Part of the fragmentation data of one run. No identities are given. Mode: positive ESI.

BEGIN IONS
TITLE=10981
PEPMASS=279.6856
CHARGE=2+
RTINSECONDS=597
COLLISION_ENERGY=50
80.0152 12
84.0809 28
104.3095 12
120.0802 21
120.0974 14
123.1936 13
183.1500 18
206.1518 32
279.6851 100
298.1473 13
353.5192 13
END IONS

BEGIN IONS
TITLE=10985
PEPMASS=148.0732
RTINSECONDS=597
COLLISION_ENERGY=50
84.0443 34
85.0475 100
131.0534 50
END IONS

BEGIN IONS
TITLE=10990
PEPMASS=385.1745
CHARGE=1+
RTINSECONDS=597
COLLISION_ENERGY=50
53.8077 39
59.8541 34
65.6868 39
214.1972 43
239.1069 100
END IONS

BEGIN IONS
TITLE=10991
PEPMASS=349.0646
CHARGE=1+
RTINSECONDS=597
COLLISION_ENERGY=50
95.9990 16
102.0649 15
116.0006 34
116.9845 31
159.0062 100
278.9295 15
318.7244 17
326.1137 18
END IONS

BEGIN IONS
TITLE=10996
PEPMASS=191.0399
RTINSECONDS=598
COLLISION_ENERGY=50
79.9122 8
128.4413 8
173.0303 10
181.5099 9
191.0405 100
END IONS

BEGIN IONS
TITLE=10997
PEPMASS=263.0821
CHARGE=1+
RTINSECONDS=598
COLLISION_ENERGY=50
50.5636 61
63.4555 55
64.6643 61
67.9862 57
69.9601 59
105.4229 64
109.6409 64
116.8108 62
263.0846 100
END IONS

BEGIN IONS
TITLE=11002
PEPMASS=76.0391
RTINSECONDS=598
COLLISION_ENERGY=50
40.3638 41
42.2656 45
76.0390 100
END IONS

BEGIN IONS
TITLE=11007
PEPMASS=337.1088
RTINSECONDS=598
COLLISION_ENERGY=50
53.3949 82
89.5124 82
113.3323 80
133.1384 100
193.3314 95
END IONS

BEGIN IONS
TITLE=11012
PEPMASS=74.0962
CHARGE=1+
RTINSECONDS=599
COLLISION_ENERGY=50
46.0650 11
74.0964 100
END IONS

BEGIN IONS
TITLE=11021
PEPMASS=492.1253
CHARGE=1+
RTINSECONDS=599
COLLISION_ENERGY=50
62.7702 84
94.6511 87
97.5705 72
102.9000 87
155.9990 100
247.3360 81
288.3886 76
479.7380 94
END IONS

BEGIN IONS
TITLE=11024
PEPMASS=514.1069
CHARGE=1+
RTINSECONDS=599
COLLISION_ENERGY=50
73.0942 42
87.8883 43
195.9916 65
240.9893 53
324.0503 100
369.0482 55
END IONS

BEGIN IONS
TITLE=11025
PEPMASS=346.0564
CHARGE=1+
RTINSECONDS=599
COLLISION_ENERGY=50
62.1679 38
94.6395 23
99.6416 26
114.6966 24
128.9873 100
145.7716 24
152.6705 26
155.9989 44
215.0353 28
END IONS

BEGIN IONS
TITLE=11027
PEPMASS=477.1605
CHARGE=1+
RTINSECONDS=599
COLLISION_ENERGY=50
78.3174 70
124.0060 100
138.3897 71
296.7183 86
332.1377 80
END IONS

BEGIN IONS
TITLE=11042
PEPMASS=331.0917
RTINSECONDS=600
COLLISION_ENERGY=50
121.0037 22
124.0070 66
142.0179 56
159.0443 29
185.0262 29
203.0340 100
260.2003 22
END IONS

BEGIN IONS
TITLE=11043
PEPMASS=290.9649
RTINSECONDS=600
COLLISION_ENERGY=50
50.8320 89
52.3661 83
55.2560 100
115.4751 83
135.1716 89
247.0021 84
END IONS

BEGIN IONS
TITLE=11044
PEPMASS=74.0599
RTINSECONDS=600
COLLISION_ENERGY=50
46.0651 100
74.0600 7
END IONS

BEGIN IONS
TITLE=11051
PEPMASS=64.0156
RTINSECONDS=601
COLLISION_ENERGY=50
56.2654 100
END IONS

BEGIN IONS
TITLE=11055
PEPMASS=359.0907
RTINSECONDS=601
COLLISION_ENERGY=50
62.9167 9
69.1812 9
115.5154 11
176.0989 9
191.0402 100
END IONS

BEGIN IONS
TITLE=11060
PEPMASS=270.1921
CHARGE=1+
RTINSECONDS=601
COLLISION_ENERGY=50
56.0892 82
79.0953 89
84.4647 78
91.2117 83
94.4090 78
111.0562 100
121.3385 74
END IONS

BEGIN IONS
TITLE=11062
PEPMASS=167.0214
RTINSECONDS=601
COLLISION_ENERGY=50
63.6179 19
84.9593 100
95.9156 17
END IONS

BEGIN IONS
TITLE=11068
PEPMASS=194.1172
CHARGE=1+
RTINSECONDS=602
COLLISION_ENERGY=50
58.0650 37
107.0492 32
135.0440 100
189.9682 8
194.1169 75
END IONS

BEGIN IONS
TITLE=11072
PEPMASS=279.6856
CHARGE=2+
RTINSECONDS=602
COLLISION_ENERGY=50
173.7942 26
183.1489 38
206.1520 50
279.6867 100
398.8503 23
END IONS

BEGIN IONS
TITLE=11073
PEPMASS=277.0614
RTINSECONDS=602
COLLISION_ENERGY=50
94.9838 100
169.9629 92
241.2874 93
END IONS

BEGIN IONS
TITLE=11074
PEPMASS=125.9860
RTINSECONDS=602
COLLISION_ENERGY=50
42.4061 15
46.2607 14
81.7909 16
84.9598 22
108.0443 100
END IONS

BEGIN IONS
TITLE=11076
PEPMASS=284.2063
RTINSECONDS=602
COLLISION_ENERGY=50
70.0276 68
71.9798 73
108.4628 100
270.6721 93
END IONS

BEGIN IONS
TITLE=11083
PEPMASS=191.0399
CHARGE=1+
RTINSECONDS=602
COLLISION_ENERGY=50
59.8808 11
68.3348 10
73.0410 10
108.9007 11
123.2996 11
123.8230 12
142.5085 11
191.0405 100
END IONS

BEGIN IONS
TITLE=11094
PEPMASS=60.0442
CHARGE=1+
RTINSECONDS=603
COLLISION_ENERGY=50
42.0337 3
43.0178 33
60.0443 100
END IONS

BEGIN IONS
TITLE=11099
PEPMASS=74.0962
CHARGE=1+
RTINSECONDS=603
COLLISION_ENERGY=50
46.0650 11
74.0963 100
END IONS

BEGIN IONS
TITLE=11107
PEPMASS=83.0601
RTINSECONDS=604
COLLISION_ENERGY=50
42.0337 100
83.0602 29
END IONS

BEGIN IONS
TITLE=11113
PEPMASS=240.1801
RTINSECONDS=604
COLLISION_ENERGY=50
55.7025 73
57.9626 69
76.8704 74
109.2094 74
161.8219 74
225.5650 100
END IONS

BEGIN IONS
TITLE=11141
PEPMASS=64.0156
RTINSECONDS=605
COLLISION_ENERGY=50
41.9012 100
56.8259 87
END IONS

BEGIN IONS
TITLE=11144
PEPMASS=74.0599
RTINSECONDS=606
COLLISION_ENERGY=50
46.0650 100
END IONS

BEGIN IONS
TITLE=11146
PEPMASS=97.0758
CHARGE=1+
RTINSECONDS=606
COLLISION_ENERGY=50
48.7844 8
97.0757 100
END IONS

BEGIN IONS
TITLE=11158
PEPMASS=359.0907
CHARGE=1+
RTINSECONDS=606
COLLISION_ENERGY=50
52.6101 59
77.7817 66
108.2610 54
191.0398 100
END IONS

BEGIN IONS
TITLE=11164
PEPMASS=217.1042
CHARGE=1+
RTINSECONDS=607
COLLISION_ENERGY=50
57.0352 91
65.9271 99
181.2233 100
201.1736 89
END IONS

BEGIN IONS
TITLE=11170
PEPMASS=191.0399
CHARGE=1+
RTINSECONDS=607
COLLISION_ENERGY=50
60.0808 74
69.0702 36
83.8669 36
104.0711 58
105.9630 41
191.0406 100
END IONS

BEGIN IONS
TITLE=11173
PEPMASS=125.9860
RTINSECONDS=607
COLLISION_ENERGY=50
40.1327 17
72.4268 15
76.1220 15
84.9597 18
107.7073 16
108.0443 100
END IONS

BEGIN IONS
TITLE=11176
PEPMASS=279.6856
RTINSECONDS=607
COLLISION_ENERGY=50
67.3811 43
97.4688 40
120.5166 40
130.4980 38
150.5527 40
198.4866 44
279.6861 100
END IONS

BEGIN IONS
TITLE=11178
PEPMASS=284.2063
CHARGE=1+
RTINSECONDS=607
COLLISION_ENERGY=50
79.9455 80
123.9388 80
133.1545 92
149.6549 100
252.3418 94
END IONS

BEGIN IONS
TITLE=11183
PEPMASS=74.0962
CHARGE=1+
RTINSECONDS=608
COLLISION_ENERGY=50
46.0650 10
74.0963 100
END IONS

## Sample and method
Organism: Homo sapiens (uninfected)
Instrument: Thermo Orbitrap Exploris 240
Health: uninfected
Time: 8 h
Dose: 41 µM
Material: red blood cells
Run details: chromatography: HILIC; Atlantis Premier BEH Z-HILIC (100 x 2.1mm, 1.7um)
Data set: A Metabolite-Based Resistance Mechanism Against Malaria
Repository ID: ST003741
